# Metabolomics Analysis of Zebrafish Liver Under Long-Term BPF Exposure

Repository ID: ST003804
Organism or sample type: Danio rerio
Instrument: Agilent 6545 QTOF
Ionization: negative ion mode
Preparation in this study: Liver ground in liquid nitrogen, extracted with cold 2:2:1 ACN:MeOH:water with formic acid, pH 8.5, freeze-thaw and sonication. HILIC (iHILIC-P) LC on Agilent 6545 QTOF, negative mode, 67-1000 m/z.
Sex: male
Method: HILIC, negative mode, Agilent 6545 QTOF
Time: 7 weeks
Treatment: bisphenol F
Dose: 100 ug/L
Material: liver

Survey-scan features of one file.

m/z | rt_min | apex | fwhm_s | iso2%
478.3 | 1.27 | 1.8e3 | 5 | -
296.1 | 1.27 | 1.3e3 | 4 | -
570.3 | 1.27 | 1.1e3 | 4 | -
213.1 | 1.27 | 1.1e3 | 4 | -
238.1 | 1.27 | 6.4e2 | 10 | -
91.0 | 1.29 | 1.7e4 | 44 | -
514.3 | 1.29 | 1.6e4 | 4 | -
103.0 | 1.29 | 6.3e3 | 5 | -
451.3 | 1.29 | 3.3e3 | 3 | -
241.1 | 1.29 | 2.1e3 | 5 | -
101.1 | 1.29 | 1.2e3 | 4 | -
75.0 | 1.29 | 9.1e2 | 44 | -
87.0 | 1.29 | 4.8e2 | 47 | -
125.9 | 1.29 | 4.0e2 | 12 | -
173.0 | 1.31 | 4.5e2 | 6 | -
84.0 | 1.32 | 1.5e3 | 17 | -
89.0 | 1.32 | 6.2e2 | 9 | -
215.1 | 1.32 | 4.3e2 | 12 | -
169.1 | 1.34 | 9.9e2 | 11 | -
173.0 | 1.34 | 5.5e2 | 6 | -
140.1 | 1.34 | 5.0e2 | 7 | -
184.1 | 1.34 | 4.2e2 | 9 | -
295.0 | 1.36 | 1.1e3 | 10 | -
214.0 | 1.36 | 6.8e2 | 7 | -
705.3 | 1.37 | 2.0e3 | 10 | 19
154.9 | 1.37 | 4.0e2 | 10 | -
208.9 | 1.41 | 5.5e2 | 13 | -
173.0 | 1.44 | 1.8e3 | 15 | -
272.9 | 1.46 | 4.1e2 | 15 | -
194.9 | 1.49 | 1.5e3 | 29 | -
92.0 | 1.56 | 4.3e2 | 7 | -
242.0 | 1.57 | 1.6e4 | 15 | 4
416.0 | 1.57 | 8.3e2 | 8 | -
134.0 | 1.59 | 7.6e2 | 13 | -
157.1 | 1.59 | 5.9e2 | 29 | -
337.9 | 1.65 | 3.1e3 | 182 | -
339.9 | 1.65 | 1.2e3 | 162 | -
136.0 | 1.67 | 6.5e2 | 15 | -
101.0 | 1.69 | 9.0e2 | 5 | -
867.5 | 1.69 | 8.7e2 | 13 | -
238.1 | 1.69 | 4.1e2 | 16 | -
840.5 | 1.69 | 3.7e2 | 10 | -
258.9 | 1.70 | 7.8e2 | 10 | -
199.0 | 1.70 | 6.5e2 | 12 | -
339.2 | 1.70 | 6.1e2 | 30 | -
213.1 | 1.70 | 5.9e2 | 10 | -
820.6 | 1.72 | 8.8e2 | 12 | -
241.1 | 1.72 | 5.3e2 | 12 | -
790.5 | 1.72 | 4.4e2 | 11 | -
834.5 | 1.72 | 4.0e2 | 8 | -
531.3 | 1.74 | 9.2e3 | 9 | -
866.5 | 1.74 | 1.9e3 | 11 | -
818.5 | 1.74 | 3.9e2 | 9 | -
166.1 | 1.75 | 8.4e3 | 12 | 5
136.0 | 1.75 | 7.2e2 | 9 | -
256.1 | 1.75 | 5.5e2 | 23 | -
114.9 | 1.77 | 4.4e3 | 13 | -
116.9 | 1.77 | 3.2e3 | 14 | -
325.2 | 1.77 | 1.3e3 | 14 | -
101.0 | 1.77 | 1.1e3 | 11 | -
762.5 | 1.77 | 8.0e2 | 13 | -
297.2 | 1.77 | 7.7e2 | 14 | -
228.0 | 1.77 | 6.6e2 | 7 | -
241.1 | 1.77 | 6.0e2 | 4 | -
239.1 | 1.77 | 5.0e2 | 17 | -
87.0 | 1.77 | 4.3e2 | 24 | -
249.0 | 1.79 | 1.3e5 | 18 | -
311.2 | 1.79 | 1.8e3 | 16 | -
227.1 | 1.79 | 1.4e3 | 12 | -
97.0 | 1.79 | 8.4e2 | 14 | -
293.2 | 1.79 | 6.9e2 | 19 | -
113.0 | 1.80 | 2.2e3 | 13 | -
183.0 | 1.80 | 1.5e3 | 15 | -
348.1 | 1.80 | 9.8e2 | 6 | -
333.1 | 1.80 | 6.7e2 | 4 | -
207.1 | 1.80 | 6.5e2 | 4 | -
150.0 | 1.80 | 4.0e2 | 59 | -
451.3 | 1.82 | 3.5e3 | 5 | -
237.1 | 1.82 | 2.0e3 | 10 | -
628.3 | 1.82 | 1.1e3 | 4 | -
173.0 | 1.82 | 3.9e2 | 6 | -
514.3 | 1.84 | 7.7e4 | 4 | -
556.3 | 1.84 | 1.7e4 | 4 | -
619.3 | 1.84 | 1.1e4 | 4 | -
452.3 | 1.84 | 9.9e3 | 4 | -
480.3 | 1.84 | 8.8e3 | 4 | -
617.3 | 1.84 | 8.3e3 | 4 | -
547.3 | 1.84 | 8.0e3 | 5 | -
599.3 | 1.84 | 5.5e3 | 4 | -
524.3 | 1.84 | 4.7e3 | 4 | -
643.3 | 1.84 | 4.1e3 | 4 | -
540.3 | 1.84 | 1.6e3 | 4 | -
129.0 | 1.84 | 1.6e3 | 4 | -
248.1 | 1.84 | 1.2e3 | 3 | -
496.3 | 1.84 | 1.1e3 | 4 | -
144.0 | 1.84 | 9.4e2 | 3 | -
517.3 | 1.84 | 6.2e2 | 5 | -
99.0 | 1.84 | 5.0e2 | 6 | -
91.0 | 1.85 | 1.1e4 | 112 | -
121.0 | 1.85 | 7.7e3 | 4 | -
121.0 | 1.85 | 6.3e3 | 4 | -
134.0 | 1.85 | 4.2e3 | 4 | -
709.3 | 1.85 | 3.1e3 | 4 | -
144.0 | 1.85 | 2.8e3 | 4 | -
117.0 | 1.85 | 1.5e3 | 6 | -
465.3 | 1.87 | 3.4e3 | 6 | -
280.1 | 1.87 | 1.3e3 | 6 | -
165.0 | 1.87 | 6.2e2 | 11 | -
81.0 | 1.87 | 4.8e2 | 6 | -
101.1 | 1.87 | 4.7e2 | 94 | -
93.0 | 1.87 | 4.4e2 | 110 | -
134.0 | 1.89 | 7.5e2 | 4 | -
212.0 | 1.89 | 4.6e2 | 5 | -
89.0 | 1.90 | 5.2e2 | 13 | -
407.3 | 1.92 | 7.6e2 | 8 | -
177.0 | 1.92 | 4.1e2 | 6 | -
145.0 | 1.94 | 7.4e3 | 9 | -
234.1 | 1.94 | 5.2e3 | 8 | -
408.0 | 1.94 | 6.7e2 | 8 | -
127.0 | 1.95 | 1.0e3 | 10 | -
231.6 | 1.95 | 8.0e2 | 9 | -
272.9 | 1.95 | 4.4e2 | 23 | -
87.0 | 1.97 | 8.0e2 | 16 | -
325.2 | 2.00 | 6.4e2 | 35 | -
143.1 | 2.00 | 5.8e2 | 25 | -
85.0 | 2.00 | 4.7e2 | 27 | -
256.2 | 2.02 | 3.9e2 | 14 | -
111.0 | 2.05 | 2.4e3 | 9 | -
498.3 | 2.05 | 1.0e3 | 10 | -
85.0 | 2.07 | 1.2e3 | 9 | -
539.3 | 2.07 | 9.9e2 | 16 | -
258.9 | 2.07 | 4.7e2 | 109 | -
83.0 | 2.09 | 2.8e3 | 11 | -
175.0 | 2.10 | 4.6e2 | 9 | -
95.0 | 2.12 | 1.1e4 | 149 | -
210.0 | 2.12 | 7.5e2 | 12 | -
162.0 | 2.17 | 4.1e2 | 7 | -
103.0 | 2.19 | 1.9e3 | 13 | -
115.1 | 2.19 | 6.1e2 | 9 | -
284.3 | 2.19 | 4.0e2 | 23 | -
100.0 | 2.20 | 4.8e2 | 5 | -
154.9 | 2.20 | 4.4e2 | 18 | -
173.0 | 2.22 | 1.6e3 | 31 | -
87.0 | 2.22 | 4.8e2 | 22 | -
208.9 | 2.22 | 4.5e2 | 28 | -
336.9 | 2.22 | 4.3e2 | 33 | -
111.0 | 2.23 | 1.7e3 | 8 | -
537.2 | 2.23 | 7.8e2 | 16 | -
560.9 | 2.30 | 3.8e2 | 16 | -
189.0 | 2.32 | 1.0e3 | 9 | -
143.1 | 2.35 | 5.2e2 | 9 | -
195.0 | 2.37 | 1.1e3 | 9 | -
579.1 | 2.37 | 5.3e2 | 8 | -
115.1 | 2.38 | 5.7e2 | 7 | -
258.0 | 2.40 | 6.3e2 | 12 | -
405.1 | 2.42 | 4.9e3 | 14 | -
220.1 | 2.42 | 6.1e2 | 15 | -
157.1 | 2.42 | 5.7e2 | 46 | -
115.1 | 2.45 | 5.4e2 | 13 | -
178.0 | 2.47 | 5.6e2 | 14 | -
143.1 | 2.47 | 5.5e2 | 7 | -
357.1 | 2.48 | 2.2e3 | 18 | -
468.1 | 2.48 | 3.9e2 | 6 | -
236.0 | 2.50 | 8.5e2 | 12 | -
87.0 | 2.50 | 3.6e2 | 5 | -
104.0 | 2.55 | 1.9e3 | 42 | -
395.0 | 2.63 | 4.6e2 | 15 | -
129.0 | 2.65 | 7.1e2 | 12 | -
149.0 | 2.65 | 4.1e2 | 14 | -
221.0 | 2.67 | 2.2e3 | 16 | -
77.0 | 2.67 | 7.2e2 | 120 | -
157.1 | 2.67 | 5.2e2 | 13 | -
117.0 | 2.70 | 1.8e3 | 14 | -
115.0 | 2.70 | 5.8e2 | 8 | -
343.1 | 2.70 | 5.4e2 | 18 | -
340.0 | 2.70 | 4.1e2 | 9 | -
166.0 | 2.73 | 5.5e3 | 14 | -
143.1 | 2.73 | 5.3e2 | 13 | -
256.2 | 2.75 | 3.8e2 | 42 | -
263.0 | 2.77 | 1.7e3 | 16 | -
75.0 | 2.78 | 7.7e2 | 114 | -
134.0 | 2.82 | 7.0e3 | 12 | -
266.1 | 2.83 | 1.1e3 | 11 | -
312.1 | 2.83 | 5.7e2 | 12 | -
448.0 | 2.83 | 5.1e2 | 10 | -
196.0 | 2.85 | 1.2e3 | 5 | -
92.0 | 2.85 | 7.5e2 | 97 | -
210.0 | 2.91 | 2.2e3 | 15 | -
196.0 | 2.93 | 1.9e3 | 12 | -
87.0 | 2.93 | 4.7e2 | 25 | -
272.9 | 2.96 | 4.4e2 | 93 | -
91.0 | 2.98 | 8.4e2 | 11 | -
256.2 | 3.01 | 3.7e2 | 12 | -
89.0 | 3.06 | 9.6e3 | 21 | -
218.1 | 3.06 | 2.6e3 | 26 | -
143.1 | 3.06 | 6.5e2 | 16 | -
375.1 | 3.13 | 1.5e4 | 20 | 3
87.0 | 3.13 | 4.9e2 | 10 | -
619.2 | 3.16 | 6.8e2 | 11 | -
171.0 | 3.16 | 6.0e2 | 84 | -
389.1 | 3.16 | 3.8e2 | 15 | -
111.0 | 3.18 | 1.5e3 | 11 | -
549.1 | 3.18 | 1.3e3 | 23 | -
586.2 | 3.20 | 7.5e2 | 24 | -
73.0 | 3.23 | 1.0e3 | 28 | -
160.1 | 3.23 | 9.5e2 | 30 | -
177.0 | 3.26 | 2.3e3 | 23 | -
145.0 | 3.28 | 2.0e3 | 24 | -
127.0 | 3.28 | 9.2e2 | 24 | -
157.1 | 3.28 | 6.3e2 | 62 | -
143.1 | 3.30 | 4.7e2 | 9 | -
101.0 | 3.31 | 4.3e2 | 54 | -
87.0 | 3.33 | 4.7e2 | 34 | -
166.1 | 3.36 | 2.7e3 | 181 | -
135.0 | 3.36 | 8.3e2 | 8 | -
80.0 | 3.41 | 3.6e2 | 34 | -
153.0 | 3.48 | 9.7e2 | 33 | -
154.1 | 3.50 | 5.3e2 | 34 | -
154.0 | 3.53 | 1.1e3 | 32 | -
152.0 | 3.56 | 2.9e4 | 29 | -
326.0 | 3.58 | 1.2e3 | 28 | -
216.1 | 3.64 | 3.7e2 | 29 | -
87.0 | 3.74 | 3.9e2 | 10 | -
97.0 | 3.74 | 3.7e2 | 17 | -
149.0 | 3.76 | 4.7e2 | 35 | -
173.0 | 3.78 | 1.5e3 | 46 | -
344.0 | 3.78 | 6.5e2 | 20 | -
89.0 | 3.81 | 4.0e2 | 9 | -
227.0 | 3.83 | 9.2e2 | 22 | -
336.9 | 3.83 | 4.0e2 | 84 | -
229.0 | 3.83 | 4.0e2 | 16 | -
99.0 | 3.84 | 7.2e2 | 18 | -
129.0 | 3.86 | 1.1e3 | 20 | -
147.0 | 3.86 | 3.7e2 | 29 | -
164.1 | 3.88 | 1.5e3 | 14 | -
111.0 | 3.88 | 3.8e2 | 10 | -
254.0 | 3.89 | 4.9e2 | 16 | -
143.1 | 3.98 | 3.8e2 | 29 | -
169.1 | 4.01 | 1.4e3 | 21 | -
707.3 | 4.01 | 4.8e2 | 7 | -
162.1 | 4.03 | 2.0e3 | 11 | -
353.2 | 4.03 | 6.6e2 | 8 | -
134.1 | 4.03 | 3.8e2 | 7 | -
178.1 | 4.04 | 1.1e4 | 10 | -
116.1 | 4.04 | 4.9e3 | 10 | -
179.1 | 4.09 | 6.9e2 | 7 | -
384.2 | 4.09 | 5.7e2 | 7 | -
267.1 | 4.11 | 4.0e3 | 9 | -
135.0 | 4.13 | 2.4e3 | 10 | -
130.1 | 4.14 | 4.1e3 | 10 | -
160.1 | 4.16 | 1.0e3 | 10 | -
158.1 | 4.16 | 8.4e2 | 10 | -
264.1 | 4.16 | 5.3e2 | 9 | -
202.1 | 4.16 | 5.1e2 | 11 | -
144.1 | 4.19 | 4.8e2 | 10 | -
204.1 | 4.19 | 3.8e2 | 7 | -
320.1 | 4.22 | 5.6e2 | 14 | -
537.7 | 4.26 | 4.6e2 | 7 | -
80.0 | 4.32 | 7.9e2 | 25 | -
179.0 | 4.36 | 3.4e3 | 13 | -
560.9 | 4.36 | 4.0e2 | 138 | -
179.5 | 4.37 | 7.7e2 | 10 | -
256.1 | 4.39 | 3.9e2 | 55 | -
299.0 | 4.41 | 2.1e3 | 18 | 14
343.1 | 4.44 | 2.1e3 | 7 | -
151.0 | 4.44 | 8.9e2 | 12 | -
376.9 | 4.44 | 3.9e2 | 14 | -
91.0 | 4.46 | 2.2e3 | 25 | -
236.1 | 4.46 | 3.9e2 | 6 | -
125.0 | 4.47 | 3.7e4 | 21 | 3
128.0 | 4.47 | 6.5e3 | 7 | -
146.0 | 4.51 | 3.3e3 | 6 | -
196.1 | 4.51 | 1.3e3 | 8 | -
129.0 | 4.51 | 5.1e2 | 6 | -
315.0 | 4.51 | 5.0e2 | 5 | -
189.0 | 4.52 | 4.9e3 | 7 | -
179.1 | 4.52 | 2.9e3 | 6 | -
138.0 | 4.52 | 9.6e2 | 7 | -
191.0 | 4.52 | 8.5e2 | 9 | -
144.0 | 4.52 | 6.4e2 | 6 | -
218.0 | 4.52 | 5.1e2 | 5 | -
159.1 | 4.52 | 5.0e2 | 5 | -
187.5 | 4.56 | 5.2e2 | 6 | -
187.0 | 4.57 | 3.6e3 | 8 | -
150.0 | 4.57 | 1.2e3 | 8 | -
148.0 | 4.57 | 1.1e3 | 7 | -
140.9 | 4.59 | 5.2e2 | 11 | -
143.1 | 4.59 | 4.2e2 | 34 | -
80.9 | 4.61 | 5.7e3 | 7 | -
78.9 | 4.61 | 4.5e3 | 7 | -
142.9 | 4.61 | 5.7e2 | 7 | -
330.9 | 4.61 | 4.2e2 | 6 | -
137.0 | 4.61 | 3.7e2 | 5 | -
254.9 | 4.62 | 2.7e3 | 7 | -
252.9 | 4.62 | 2.5e3 | 8 | -
171.0 | 4.62 | 9.4e2 | 16 | -
203.1 | 4.62 | 6.5e2 | 8 | -
332.9 | 4.64 | 5.1e2 | 6 | -
211.0 | 4.67 | 3.5e3 | 4 | -
115.1 | 4.67 | 4.7e2 | 26 | -
75.0 | 4.67 | 3.7e2 | 9 | -
91.0 | 4.71 | 4.3e3 | 89 | -
173.0 | 4.71 | 2.5e3 | 9 | -
202.1 | 4.71 | 9.5e2 | 8 | -
153.0 | 4.71 | 6.2e2 | 6 | -
154.9 | 4.71 | 5.7e2 | 8 | -
105.0 | 4.72 | 1.0e3 | 7 | -
171.1 | 4.74 | 1.6e3 | 8 | -
286.9 | 4.79 | 8.1e2 | 12 | -
173.1 | 4.79 | 6.7e2 | 10 | -
246.1 | 4.80 | 7.4e2 | 10 | -
131.0 | 4.80 | 6.0e2 | 8 | -
288.9 | 4.80 | 5.2e2 | 10 | -
227.0 | 4.80 | 5.1e2 | 6 | -
133.0 | 4.80 | 4.5e2 | 5 | -
206.0 | 4.80 | 3.8e2 | 38 | -
208.9 | 4.82 | 6.4e3 | 11 | -
210.9 | 4.82 | 2.9e3 | 12 | -
132.0 | 4.82 | 1.0e3 | 7 | -
134.9 | 4.82 | 7.9e2 | 7 | -
175.1 | 4.82 | 7.0e2 | 7 | -
330.9 | 4.82 | 6.1e2 | 6 | -
97.0 | 4.84 | 8.3e3 | 8 | -
99.0 | 4.84 | 2.8e3 | 8 | -
134.9 | 4.84 | 5.8e2 | 8 | -
348.9 | 4.84 | 5.2e2 | 12 | -
132.9 | 4.84 | 5.0e2 | 6 | -
174.0 | 4.84 | 4.7e2 | 8 | -
312.9 | 4.85 | 4.1e2 | 5 | -
140.1 | 4.85 | 3.9e2 | 23 | -
123.9 | 4.87 | 8.1e2 | 17 | -
346.9 | 4.87 | 7.0e2 | 12 | -
149.0 | 4.87 | 5.4e2 | 10 | -
212.0 | 4.89 | 2.1e3 | 9 | -
125.9 | 4.90 | 6.1e2 | 16 | -
116.1 | 4.92 | 2.2e3 | 9 | -
135.0 | 4.95 | 4.3e3 | 9 | -
129.0 | 4.95 | 5.9e2 | 13 | -
173.0 | 4.97 | 8.6e3 | 28 | -
114.1 | 4.99 | 4.0e3 | 8 | -
339.9 | 4.99 | 6.1e2 | 191 | -
282.1 | 5.00 | 1.2e3 | 10 | -
169.1 | 5.00 | 4.3e2 | 28 | -
138.0 | 5.04 | 5.4e3 | 8 | -
312.0 | 5.04 | 9.8e2 | 9 | -
157.1 | 5.04 | 5.3e2 | 21 | -
184.1 | 5.04 | 4.0e2 | 77 | -
187.1 | 5.05 | 4.6e2 | 7 | -
310.1 | 5.07 | 1.1e3 | 8 | -
215.0 | 5.07 | 6.6e2 | 18 | -
174.0 | 5.07 | 5.1e2 | 15 | -
175.0 | 5.07 | 5.1e2 | 26 | -
88.0 | 5.09 | 9.4e2 | 8 | -
131.0 | 5.10 | 6.5e2 | 8 | -
305.0 | 5.10 | 4.6e2 | 5 | -
179.1 | 5.14 | 2.1e3 | 10 | -
89.0 | 5.14 | 9.9e2 | 16 | -
71.0 | 5.14 | 4.1e2 | 16 | -
95.0 | 5.15 | 1.0e4 | 112 | -
194.9 | 5.17 | 1.5e3 | 58 | -
173.0 | 5.20 | 4.5e3 | 24 | -
232.9 | 5.20 | 6.3e2 | 20 | -
337.9 | 5.22 | 1.5e3 | 244 | -
165.0 | 5.22 | 1.1e3 | 12 | -
154.9 | 5.24 | 7.5e2 | 24 | -
115.1 | 5.24 | 4.6e2 | 8 | -
239.0 | 5.27 | 6.0e2 | 7 | -
291.2 | 5.27 | 4.1e2 | 7 | -
135.0 | 5.29 | 2.2e4 | 9 | -
309.0 | 5.29 | 1.4e3 | 9 | -
252.1 | 5.30 | 5.6e2 | 9 | -
335.0 | 5.30 | 4.9e2 | 8 | -
180.1 | 5.32 | 1.9e3 | 8 | -
354.0 | 5.32 | 4.7e2 | 6 | -
115.1 | 5.34 | 4.4e2 | 19 | -
186.0 | 5.37 | 4.6e2 | 6 | -
167.0 | 5.39 | 6.0e3 | 8 | -
335.1 | 5.39 | 8.9e2 | 6 | -
165.0 | 5.40 | 6.5e2 | 7 | -
174.0 | 5.40 | 5.5e2 | 9 | -
140.0 | 5.40 | 3.9e2 | 26 | -
101.0 | 5.43 | 5.4e2 | 100 | -
415.1 | 5.47 | 9.7e2 | 7 | -
171.0 | 5.47 | 9.2e2 | 11 | -
385.0 | 5.47 | 4.0e2 | 8 | -
402.0 | 5.47 | 3.7e2 | 7 | -
203.1 | 5.48 | 1.1e5 | 10 | 1
403.0 | 5.48 | 1.3e3 | 10 | -
407.1 | 5.48 | 6.3e2 | 6 | -
99.0 | 5.50 | 1.4e3 | 11 | -
377.0 | 5.50 | 9.1e2 | 9 | -
121.0 | 5.50 | 6.7e2 | 13 | -
165.0 | 5.52 | 1.9e3 | 10 | -
102.1 | 5.53 | 5.2e2 | 8 | -
185.0 | 5.53 | 3.7e2 | 10 | -
383.1 | 5.57 | 1.3e3 | 7 | -
87.0 | 5.57 | 3.9e2 | 36 | -
191.0 | 5.58 | 9.3e2 | 32 | -
391.1 | 5.58 | 6.6e2 | 7 | -
206.0 | 5.60 | 4.7e2 | 19 | -
